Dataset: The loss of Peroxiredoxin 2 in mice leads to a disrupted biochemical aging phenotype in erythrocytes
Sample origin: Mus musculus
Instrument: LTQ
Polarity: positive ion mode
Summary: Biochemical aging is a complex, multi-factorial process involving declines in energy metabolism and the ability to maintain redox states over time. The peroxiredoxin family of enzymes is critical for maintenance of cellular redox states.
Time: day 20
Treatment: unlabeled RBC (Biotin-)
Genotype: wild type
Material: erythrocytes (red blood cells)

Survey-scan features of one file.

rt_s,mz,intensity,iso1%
359,766.0,1.8e4,-
360,791.7,3.0e4,-
360,389.5,2.7e4,-
360,524.9,2.7e4,-
360,457.2,1.9e4,-
360,975.9,1.6e4,-
360,436.4,1.5e4,-
360,996.4,1.2e4,-
360,820.5,6.6e4,-
360,834.3,6.2e4,41
360,836.0,5.8e4,-
360,799.3,5.5e4,-
360,818.9,5.3e4,-
360,817.8,4.6e4,-
360,523.7,4.3e4,-
360,731.8,2.9e4,-
360,403.3,2.8e4,-
360,452.4,2.6e4,-
360,840.7,2.0e4,-
360,294.2,2.0e4,-
360,856.6,2.0e4,-
360,612.2,1.9e4,-
360,605.7,1.3e4,-
360,529.0,1.2e4,-
361,820.0,7.9e4,-
361,744.5,7.8e4,-
361,818.2,5.6e4,-
361,817.2,5.2e4,-
361,825.0,4.5e4,-
361,468.0,4.3e4,-
361,623.1,3.5e4,-
361,624.8,8.2e4,-
361,836.5,6.5e4,-
361,781.7,4.1e4,-
361,844.4,3.4e4,-
361,767.6,3.0e4,-
361,999.4,2.9e4,-
361,604.3,2.7e4,-
361,405.2,2.0e4,-
361,671.5,1.7e4,-
361,848.5,1.6e4,-
361,485.5,1.3e4,-
362,495.0,7.9e4,-
362,528.5,7.7e4,-
362,838.5,6.7e4,-
362,834.6,5.2e4,-
362,874.4,2.8e4,-
362,847.7,2.4e4,40
362,886.1,2.4e4,-
362,288.2,2.3e4,-
362,497.2,2.1e4,-
362,873.5,1.4e4,-
362,704.0,1.0e4,-
362,828.9,6.2e4,-
362,503.3,5.2e4,-
362,440.2,4.7e4,-
362,510.3,2.7e4,-
362,459.1,2.6e4,-
362,299.2,2.2e4,-
362,730.6,2.2e4,-
362,771.7,2.1e4,-
362,479.2,1.8e4,-
362,482.8,1.7e4,-
362,739.8,1.5e4,-
362,871.0,1.5e4,-
362,254.2,1.5e4,-
362,891.2,1.4e4,-
362,322.3,1.2e4,-
362,743.5,2.4e4,-
362,365.4,2.1e4,-
362,755.0,1.6e4,-
362,214.3,1.3e4,-
363,512.2,6.7e4,28
363,416.4,4.1e4,-
363,705.7,3.8e4,-
363,209.1,3.6e4,-
363,364.5,3.3e4,-
363,414.5,2.2e4,-
363,470.3,1.6e4,-
363,666.3,1.0e4,-
363,133.0,4.2e4,-
363,663.9,1.9e4,-
363,983.7,1.6e4,-
364,888.3,2.4e4,68
364,546.3,2.3e4,-
364,720.5,1.9e4,-
364,376.3,1.5e4,-
364,858.6,1.5e4,-
364,238.3,1.5e4,-
364,904.3,1.4e4,-
364,835.5,4.7e4,-
364,822.2,4.6e4,-
364,742.4,2.5e4,-
364,840.5,2.2e4,-
364,846.3,2.0e4,-
364,388.5,2.0e4,-
364,329.3,1.7e4,-
364,874.7,1.5e4,-
364,278.0,1.4e4,-
364,529.4,1.2e4,-
364,318.1,1.2e4,-
364,644.3,1.0e4,-
364,130.2,5.2e4,-
364,717.5,4.7e4,49
364,284.2,1.9e4,-
364,404.4,1.3e4,-
364,741.5,1.1e4,-
365,148.3,3.4e4,-
365,287.1,2.3e4,-
365,343.3,2.0e4,-
365,672.3,1.8e4,-
365,193.3,1.7e4,-
365,303.2,1.6e4,-
365,560.0,1.6e4,-
365,371.1,1.4e4,-
365,248.1,1.4e4,-
365,494.3,1.3e4,-
365,330.9,4.3e4,-
365,882.6,2.2e4,61
365,661.8,2.1e4,-
365,380.2,2.0e4,-
365,542.4,2.0e4,-
365,872.4,1.7e4,-
365,635.3,1.4e4,-
365,311.3,1.3e4,-
365,493.0,1.0e4,-
366,895.5,4.1e4,-
366,867.9,2.7e4,-
366,897.4,2.2e4,-
366,243.2,1.8e4,-
366,866.3,1.6e4,-
366,335.3,1.5e4,-
366,341.2,1.4e4,-
366,275.2,1.2e4,-
366,242.3,1.1e4,-
366,262.2,1.0e4,-
366,912.3,1.0e4,-
366,431.4,7.5e4,40
366,825.1,7.3e4,-
366,796.2,5.0e4,-
366,840.2,4.3e4,-
366,838.2,4.2e4,-
366,495.3,3.8e4,-
366,822.4,3.6e4,-
366,842.6,3.5e4,-
366,302.4,3.3e4,-
366,898.4,2.7e4,-
366,375.4,2.7e4,-
366,507.3,2.4e4,-
366,274.3,2.4e4,-
366,850.3,2.2e4,-
366,847.2,2.2e4,-
366,389.4,1.9e4,-
366,105.0,1.3e4,-
366,715.9,1.3e4,-
366,228.3,1.3e4,-
366,886.6,1.2e4,-
366,581.5,1.2e4,-
366,894.4,3.8e4,-
366,332.7,3.6e4,-
366,821.0,3.5e4,-
366,422.4,3.3e4,-
366,893.5,2.5e4,-
366,701.2,2.1e4,-
366,497.3,2.0e4,-
366,725.6,1.8e4,-
366,338.5,1.7e4,-
366,712.8,1.4e4,-
366,856.5,1.3e4,-
366,877.6,1.1e4,-
366,463.4,1.1e4,-
367,819.6,6.9e4,67
367,439.4,3.3e4,-
367,425.1,3.3e4,-
367,387.3,2.4e4,-
367,703.4,2.1e4,-
367,921.4,1.9e4,-
367,250.1,1.8e4,-
367,691.3,1.7e4,-
367,377.3,1.6e4,-
367,548.3,1.6e4,-
367,609.5,1.6e4,-
367,868.4,1.3e4,-
367,531.1,1.0e4,-
367,328.8,7.3e4,-
367,426.2,6.8e4,-
367,503.3,5.3e4,-
367,829.8,4.7e4,-
367,817.5,4.7e4,-
367,816.5,4.1e4,-
367,406.3,2.6e4,-
367,289.2,2.4e4,-
367,647.0,2.0e4,-
367,388.1,2.0e4,-
367,476.3,2.0e4,-
367,190.3,1.9e4,-
367,316.2,1.8e4,-
367,444.4,1.8e4,-
367,689.7,1.5e4,-
367,778.6,1.4e4,-
